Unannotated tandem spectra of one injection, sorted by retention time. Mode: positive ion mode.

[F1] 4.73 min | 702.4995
109.0963(6),117.0688(7),141.0867(6),145.0699(6),173.1031(7)
213.1210(7),214.2370(6),226.1099(6),250.2492(6),260.2423(9)
264.2408(9),278.2433(6),280.2632(25),281.2675(7),298.2727(26)
312.6875(7),316.2853(100),317.2867(18),379.9955(7),381.9902(8)
555.1401(7),648.2009(8)

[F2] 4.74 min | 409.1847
135.1151(43),153.1289(41),199.1335(50),207.0122(43),219.9195(46)
223.1717(48),231.1329(41),258.0847(43),266.1443(54),272.1228(61)
339.2257(41),349.1288(54),349.1697(48),367.1763(43),373.1857(43)
387.1950(43),388.1854(43),390.2703(37),407.2424(100)

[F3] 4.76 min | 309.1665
105.0698(61),131.0465(40),137.0590(36),147.0432(42),147.0825(35)
161.0578(58),162.0675(62),163.0727(31),175.0702(34),185.0918(46)
189.0897(46),201.0909(37),229.0845(64),230.0913(31),235.0733(55)
249.1294(61),255.0981(84),267.0987(39),268.1036(39),273.1996(38)
277.1209(100),291.1919(36)

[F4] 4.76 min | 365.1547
143.0986(93),173.1292(69),205.1200(69),209.1172(83),243.1025(79)
263.0204(79),275.1649(76),294.0900(72),349.1957(66),363.2212(100)

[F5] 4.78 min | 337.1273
103.0507(59),122.0614(59),125.0948(44),143.1034(65),157.0732(56)
177.1627(59),186.1115(71),203.0864(59),203.1799(59),209.0568(59)
243.1303(68),257.1849(59),277.1736(59),334.3041(65),335.1242(100)
335.1766(56),335.2171(71),335.2921(68)

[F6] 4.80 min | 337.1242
107.0855(71),117.0789(57),133.0961(71),150.1374(60),175.0731(57)
178.9934(60),185.8946(57),219.1067(54),243.2172(77),248.1721(71)
277.1419(60),297.2009(54),303.2303(49),334.2351(66),335.1270(100)
335.2280(54)

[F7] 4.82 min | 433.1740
121.0372(40),149.0601(28),151.0718(29),165.0540(39),211.0229(27)
261.0757(27),289.0708(51),299.0559(28),314.0761(32),317.0620(34)
331.0845(29),339.0472(49),343.0835(36),345.0599(100),357.0666(45)
359.0755(45),360.0901(33),369.0609(39),373.0564(39),387.0683(76)
403.1027(79),418.1294(48)

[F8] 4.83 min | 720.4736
150.0471(6),199.1476(7),246.2745(7),270.2773(12),288.2901(89)
289.1366(9),289.2939(15),303.0906(7),317.2000(9),338.2049(6)
385.0936(11),403.1021(54),404.1141(9),405.4520(8),433.1482(100)
434.1536(29),435.1550(19),542.3049(7),548.5500(10),582.8815(7)
626.5680(7),696.5528(10)

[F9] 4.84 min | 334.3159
93.0664(29),127.1253(30),149.0223(32),149.0595(100),150.0627(19)
151.0962(30),163.1508(28),191.1382(29),202.1016(28),205.0887(28)
220.1407(28),239.0554(30),251.2004(29),280.2573(36),298.2744(35)
312.7365(30),316.2482(32),316.2806(80),317.2090(20)

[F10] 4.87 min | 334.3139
93.0664(7),105.0324(24),109.1008(16),133.1015(8),138.1385(8)
145.0986(9),149.0594(40),150.0662(9),197.0014(9),205.1201(9)
219.9726(8),270.2781(12),285.2250(8),289.2279(8),298.2735(11)
299.2892(9),300.2866(8),316.2848(40),317.2831(11),318.2939(11)
332.2208(12),332.3141(100)

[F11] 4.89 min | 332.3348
98.9854(8),105.0311(9),140.0118(8),149.0593(100),150.0638(22)
155.1084(11),161.1432(12),176.9893(23),246.0998(8),248.0937(8)
251.1783(8),252.9948(12),255.1039(8),257.2263(8),258.1327(8)
265.2791(9),270.2846(16),279.2286(11),294.2218(9),294.2769(14)
295.2241(10),313.1339(10)

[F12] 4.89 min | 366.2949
110.0714(100),120.0816(28),152.0532(28),153.0920(32),156.0763(28)
183.0995(31),250.1176(29),315.2202(31),320.2685(31),348.1562(35)
348.2631(28),357.7478(29),364.2070(29)

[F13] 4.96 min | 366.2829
120.0663(10),137.0959(11),139.0607(12),193.0368(10),210.1160(16)
212.1208(10),243.0981(8),256.0670(9),306.2068(10),321.1461(10)
348.2547(100),349.2552(19)

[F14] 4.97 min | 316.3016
105.0321(12),106.0357(11),109.1078(12),111.0868(13),129.0559(13)
147.1101(12),149.0595(100),151.1109(14),177.0913(12),189.1125(13)
207.1439(12),242.2403(12),254.2473(73),255.2494(27),263.0818(14)
263.2383(17),268.2667(22),280.2660(80),281.2035(13),281.2651(42)
298.2738(60),299.2792(35)

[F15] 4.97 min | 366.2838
96.0455(29),107.0814(32),109.1050(37),161.1004(35),207.1296(37)
229.1936(38),243.8843(29),262.9432(35),277.2070(42),302.1777(32)
332.1955(31),348.2564(100),349.2546(28),350.2624(28)

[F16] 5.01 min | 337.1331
93.0492(57),105.0299(54),147.0474(57),186.9995(63),206.1550(54)
219.0183(69),225.1035(66),251.0776(63),301.2211(57),322.3231(71)
335.1206(100),335.1869(46),335.2217(100)

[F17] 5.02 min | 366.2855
106.0675(21),118.0705(17),135.1175(17),139.0725(17),147.0554(18)
155.0664(16),165.0636(16),170.0837(19),203.9714(15),243.0940(21)
275.1421(25),279.9347(20),281.1535(20),306.2592(15),310.0248(16)
330.6537(17),348.2534(100),348.3531(17),349.2518(19),350.2621(30)

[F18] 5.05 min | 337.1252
184.1368(67),219.1390(64),264.1955(53),313.1059(64),335.1349(100)
335.2192(53)

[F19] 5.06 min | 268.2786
95.0873(50),128.1451(58),129.1282(61),135.1163(50),151.1475(63)
157.9990(55),158.0939(53),170.1572(66),177.0780(63),177.1283(53)
179.1051(58),188.9812(50),215.1721(55),238.2531(100),249.1529(37)
250.2514(89),251.2036(53),251.2446(68),265.1270(53),266.1412(58)

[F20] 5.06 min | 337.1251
133.0846(38),135.1175(36),190.1308(49),208.9476(41),298.1030(47)
301.0830(41),303.2223(41),313.0954(36),319.2475(26),335.1262(41)
335.1589(40),335.1855(100),335.2100(45)

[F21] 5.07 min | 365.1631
97.0633(43),107.0403(45),160.9893(49),161.1306(43),236.1411(53)
243.0962(94),266.1704(49),266.8455(53),287.2398(40),303.9254(45)
348.2521(100),349.2608(38),363.2011(38)

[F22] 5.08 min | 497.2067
115.0740(100),126.0985(65),195.1391(69),207.1382(65),215.1080(65)
215.1401(72),226.2116(65),233.0776(76),261.1041(59),291.1449(76)
323.1231(79),353.2086(72),366.2971(79),392.8768(65),438.2191(76)
443.3281(65),447.1877(79),462.1221(76),462.2888(65),477.1193(65)
477.3365(76),495.3285(76)

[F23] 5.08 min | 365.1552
91.0559(68),99.0597(65),105.0349(59),127.9786(57),147.1101(54)
152.0607(51),166.1176(57),179.1024(65),227.0616(54),232.0831(51)
243.0939(46),269.0390(59),279.1269(57),287.0580(51),300.1455(54)
348.2593(100),363.2141(35)

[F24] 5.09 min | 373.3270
118.1137(7),119.0794(5),120.0642(6),152.9765(5),240.0802(6)
254.2490(100),255.2492(23),313.2255(5),338.2525(6),338.3074(6)
339.0318(5),371.3270(10)

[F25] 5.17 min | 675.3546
105.0359(7),107.0834(7),187.0945(8),261.1182(10),365.1418(7)
366.1454(7),390.2171(7),437.1415(8),437.1939(100),438.2023(21)
439.2025(5),504.1825(8),655.3878(10)

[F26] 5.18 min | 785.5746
268.2633(100),269.2667(15),371.3271(69),372.3286(16)

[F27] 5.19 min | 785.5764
268.2635(100),269.2666(15),371.3269(96),372.3284(27)

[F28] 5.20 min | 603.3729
97.1014(10),125.0961(8),153.0895(6),189.1098(6),227.1281(42)
228.1302(5),365.1367(7),379.2116(4),397.2226(44),398.2274(10)
399.2264(5),415.2327(100),416.2353(14),417.2415(4),549.3065(5)
550.3146(7),567.3152(42),568.3204(12),585.3257(43),586.3273(11)

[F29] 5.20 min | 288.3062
89.0748(8),95.0873(10),106.0855(31),109.0996(12),139.1123(9)
143.0963(13),183.1695(10),197.0629(9),227.2006(9),227.2533(9)
236.0861(8),237.9103(8),238.8250(8),240.2693(5),252.2656(10)
270.2777(100),271.2823(28),272.2879(5),273.1761(9),286.2686(10)

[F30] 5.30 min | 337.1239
113.9676(11),177.0913(11),193.1169(11),195.1057(13),198.1137(15)
204.9379(12),212.0977(14),218.0103(13),221.9113(14),236.0112(11)
240.0956(16),276.9720(13),277.1772(11),301.1797(12),335.1294(14)
335.1826(9),335.2175(100)

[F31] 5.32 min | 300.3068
252.2687(10),264.2708(9),282.2788(100),283.2820(18)

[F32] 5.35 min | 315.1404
105.0337(47),107.0814(4),149.0231(8),149.0593(100),150.0616(8)
165.0815(5),177.0904(8),179.1796(4),248.9338(4),261.1248(5)
278.2188(5),285.1210(4),313.1924(7)

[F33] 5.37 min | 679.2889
118.0770(8),173.9201(6),180.8735(6),187.1517(6),201.0262(7)
216.9899(6),251.0902(6),257.0479(6),295.1274(6),334.0927(6)
337.1061(42),339.0977(8),362.3277(7),365.1360(100),366.1358(30)
367.1385(16),367.1750(9),411.2010(7),523.2613(6),525.1777(7)
580.1903(8),623.1390(6)

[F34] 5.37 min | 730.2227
105.0329(23),109.0282(9),137.0960(8),149.0603(20),161.0020(8)
180.0055(8),197.0063(8),215.0236(14),226.9807(8),337.1062(12)
352.2117(9),412.2378(8),413.2683(12),415.0467(9),416.0637(100)
417.0670(18),418.0742(14),434.0762(77),435.0770(18),448.0855(9)
472.6697(10),711.4199(12)

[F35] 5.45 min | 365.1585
99.0538(65),105.0381(68),131.9723(56),189.1727(62),197.0797(65)
235.2042(65),243.0963(91),273.9956(68),301.1418(56),320.1389(59)
321.1428(71),326.1292(38),346.0082(56),349.3000(79),363.1523(100)
363.2159(94)

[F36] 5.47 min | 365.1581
109.1029(80),128.9859(96),157.0857(92),199.9790(84),227.1395(84)
272.2082(76),308.1164(92),340.0173(96),343.0375(100),347.2315(72)
362.2447(72),363.2220(72)

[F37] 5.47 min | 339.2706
141.9557(4),150.0569(4),159.9695(7),196.0622(4),197.0490(4)
223.1044(5),230.0945(5),337.1052(100),337.2386(7)

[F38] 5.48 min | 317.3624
97.0555(7),105.0335(20),115.1123(10),121.1046(6),134.1048(6)
139.1510(6),149.0592(100),150.0627(22),155.1282(6),155.1442(5)
159.9693(6),161.1281(8),173.1135(6),199.1476(6),211.1721(6)
224.1023(7),230.0914(5),245.2242(5),258.0816(6),258.2860(6)
281.1900(7),281.2476(9)

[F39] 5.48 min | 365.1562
109.0697(73),125.0580(51),156.0756(57),180.0748(54),183.9291(73)
243.0948(100),311.2565(51),323.1194(86),328.2610(51),329.2523(46)
333.9079(51),335.1807(51),340.1198(62),340.1455(51),341.1258(54)
349.8797(59)

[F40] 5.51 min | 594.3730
106.0716(8),124.9980(7),133.1029(9),155.1134(6),173.1187(6)
227.1454(7),241.0207(6),279.1933(6),311.2266(8),312.9933(7)
335.1286(11),336.1236(6),337.1035(100),337.1624(7),338.1063(24)
339.1056(5),387.2460(6),404.0042(6),425.2604(6),551.3195(6)

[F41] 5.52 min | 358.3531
105.0328(13),123.1158(5),127.1141(4),130.0266(4),161.0953(5)
163.0749(100),164.0782(7),165.0840(4),175.9343(5),190.0842(4)
226.1756(4),241.1102(4),253.1041(4),256.0988(4),256.2630(7)
292.1702(4),292.3007(12),293.2110(4),322.3127(22),323.3126(15)
326.0135(4),339.2148(4)

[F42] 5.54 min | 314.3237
93.0684(7),97.1006(8),105.0311(16),109.0635(8),133.1075(8)
139.1053(8),141.9570(7),149.0317(9),149.0588(73),151.1109(14)
177.1310(7),233.2173(8),260.0849(9),266.2844(11),268.2471(8)
277.2122(8),293.9776(8),296.2940(100),297.2987(21),298.3090(10)
299.2403(10),309.0384(8)

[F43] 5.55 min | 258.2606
103.0790(88),117.0918(100),118.0943(92),123.1181(76),124.1216(80)
139.1264(80),163.0724(76),207.1740(60),240.2700(72),241.2185(56)
256.2657(64),256.2964(56)

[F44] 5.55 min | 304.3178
91.0544(100),92.0604(39),111.1099(36),123.1203(31),148.0836(30)
151.1134(44),155.1135(45),179.1105(30),183.1020(52),212.2378(70)
213.2431(30),263.9049(42),270.2118(38),284.2943(30),285.2911(33)

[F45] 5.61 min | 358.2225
105.0329(14),107.0531(7),121.1034(7),129.0702(8),133.0983(5)
161.0962(9),163.0493(5),163.0764(99),164.0785(12),165.1326(5)
173.0916(8),177.1257(5),183.0592(7),191.1061(100),192.1114(19)
228.2254(10),280.2008(5),311.1718(5),313.1974(5),333.2072(6)
340.2700(5),356.3461(11)

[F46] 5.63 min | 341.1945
105.0306(10),105.0686(4),107.0495(4),117.0719(5),133.0644(22)
135.0801(10),145.0657(5),161.0953(8),163.0749(27),173.0955(21)
191.1068(100),192.1102(20),325.1451(17),326.1430(6),339.1149(4)

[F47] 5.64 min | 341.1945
98.0590(9),105.0335(9),117.0703(9),133.0651(32),135.0792(12)
139.9907(9),145.1274(10),149.9766(9),163.0764(69),173.0968(18)
191.0091(10),191.1074(100),192.1038(14),196.1234(9),205.1954(13)
293.7322(10),325.1422(25),325.2438(9),326.1422(13),339.1020(12)
339.2141(11),339.2550(11)

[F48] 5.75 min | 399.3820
296.2945(100),297.2969(23)

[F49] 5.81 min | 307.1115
105.0351(25),109.1133(23),111.0428(20),129.0672(22),151.1122(20)
153.0897(25),162.9326(24),163.0765(100),163.0988(20),165.0921(23)
165.1224(24),166.0920(20),171.1214(17),177.1245(22),179.1012(20)
229.1485(23),245.1918(22),263.1975(25),285.0673(23),286.9233(23)
291.1949(88),305.0461(21)

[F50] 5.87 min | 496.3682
104.1085(64),105.0686(22),121.1012(22),124.9980(100),165.1223(36)
166.0648(34),184.0734(61),184.8687(25),201.1164(26),236.1525(38)
313.0954(23),313.2960(27),325.1383(35),336.1716(23),350.2481(23)
397.1879(26),403.3172(23),413.7449(24),471.1365(24),478.3322(43)
479.3216(34),481.5897(25)

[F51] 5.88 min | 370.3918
121.1067(78),122.0746(89),128.0731(100),155.1109(74),159.1105(78)
160.0197(78),245.0624(74),253.1738(78),267.0859(74),353.2498(85)
367.1880(70),368.2475(48)

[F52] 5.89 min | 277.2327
95.0859(23),107.0855(26),109.1003(33),121.1014(29),133.1006(21)
135.1160(64),137.1311(30),145.1014(20),147.1168(23),153.0937(35)
172.1183(17),177.1301(32),177.1639(29),181.1249(33),195.1371(100)
196.1405(19),217.1961(26),223.1687(25),235.1710(19),258.2638(17)
261.2212(23),262.2215(19)

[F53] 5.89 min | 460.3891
141.1094(55),142.0755(64),162.1088(61),163.0722(61),181.0313(61)
193.9190(58),236.1489(100),257.1180(58),289.1908(61),296.1599(64)
302.7863(76),321.1391(58),325.1455(58),341.2062(67),359.1779(42)
383.2808(70),387.1178(58),396.1708(58),397.2751(61),397.7230(58)
405.1600(64),443.3526(70)

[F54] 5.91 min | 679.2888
163.0733(6),184.0747(6),188.0776(7),195.1391(6),289.1772(7)
300.0766(7),335.1890(9),335.2208(6),336.3684(7),337.1045(100)
338.1093(33),338.2002(7),341.2392(8),353.1965(7),365.0082(7)
365.1328(83),366.1391(21),369.2366(7),433.3217(7),504.0533(9)
675.4006(8),677.3215(7)

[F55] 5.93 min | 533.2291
105.0324(11),129.9700(7),141.0583(8),160.9907(8),163.0764(21)
171.0870(7),187.0239(7),195.0058(7),245.1322(7),264.1309(7)
292.2280(7),315.1920(7),346.2448(7),362.1293(100),363.1285(12)
364.1318(9),427.1054(7),443.2695(8),503.1366(20),504.1360(9)
531.3073(7),531.3628(10)

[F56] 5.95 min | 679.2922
151.1085(8),189.1152(8),196.0929(15),227.1785(8),305.1920(8)
324.2070(10),326.2076(8),330.0069(9),337.1054(100),338.1087(37)
339.1127(11),364.1732(8),365.1372(82),366.1335(13),383.0985(9)
395.2330(10),405.1801(8),494.3124(8),505.7199(9),621.3143(10)
677.3743(13),677.5037(8)

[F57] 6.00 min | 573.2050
104.0319(66),105.0333(100),149.0582(81),192.1126(66),200.1309(69)
209.0972(78),211.1404(63),221.1302(59),233.0778(78),261.1110(75)
277.2124(69),283.2509(63),292.1907(72),341.1007(59),359.0579(59)
403.1456(59),421.2562(72),451.1528(59),510.9554(59),517.2891(59)
536.9894(69),548.5131(72)

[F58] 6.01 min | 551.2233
105.0328(31),106.0368(6),122.1053(6),149.0590(100),150.0637(10)
150.0838(6),158.0990(7),163.1154(6),164.0740(8),193.0856(50)
193.1170(13),199.0775(6),207.1010(6),229.0913(6),341.1080(14)
454.7621(7),519.5207(6),519.7972(10),526.9927(6),527.4995(6)
528.9965(12),549.3389(6)

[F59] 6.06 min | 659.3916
105.0299(11),107.0897(8),110.1041(7),133.0846(8),163.0703(9)
210.1334(7),240.0802(8),295.2163(8),317.2034(13),349.1773(9)
365.1366(100),366.1365(17),370.1206(15),371.1071(8),385.0193(7)
386.1319(7),399.1159(8),415.0279(10),434.9664(8),576.7493(8)
639.3329(9),639.4067(8)

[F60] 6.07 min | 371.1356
104.9871(9),105.0326(54),106.0429(8),133.0341(8),163.0743(100)
164.0790(13),172.9880(7),190.9917(7),192.9788(9),247.0052(7)
253.0143(7),254.9929(7),264.9911(8),285.2788(7),293.0341(8)
309.0992(9),310.3130(12),341.1648(8),351.2479(12),354.2706(8)
369.1322(7),369.3016(8)

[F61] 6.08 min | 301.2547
95.0859(10),97.1012(9),105.0319(6),109.1001(19),111.0800(11)
111.1191(8),121.1007(26),121.1231(6),122.1056(5),123.1178(17)
135.1167(28),149.1304(9),177.0928(6),178.0941(7),191.1355(5)
191.1787(100),209.1894(61),210.1934(10),227.1957(12),276.2617(5)
283.2258(33),284.2282(13)

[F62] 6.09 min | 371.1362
105.0332(92),106.0341(16),107.0451(9),163.0747(100),164.0103(8)
164.0799(10),164.9946(7),211.1317(8),239.0107(9),265.0020(9)
283.2626(8),293.0307(11),297.0291(8),309.0958(8),310.3153(10)
313.0653(11),341.6712(9),346.6518(8),353.2646(8),354.2668(10)
369.1244(12),369.2317(9)

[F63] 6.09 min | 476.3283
76.0059(5),107.0478(7),133.0960(6),135.0796(25),136.0792(9)
145.0675(5),147.0787(6),157.0632(5),163.0735(5),173.0964(9)
191.1068(100),192.1108(14),221.0916(5),234.1077(5),235.1364(12)
305.1547(6),309.2062(43),310.2142(9),323.1622(13),324.1889(5)
341.1730(6),457.3730(6)

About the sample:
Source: Homo sapiens
Mass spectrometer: maXis
Sample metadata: material: skin swab
Data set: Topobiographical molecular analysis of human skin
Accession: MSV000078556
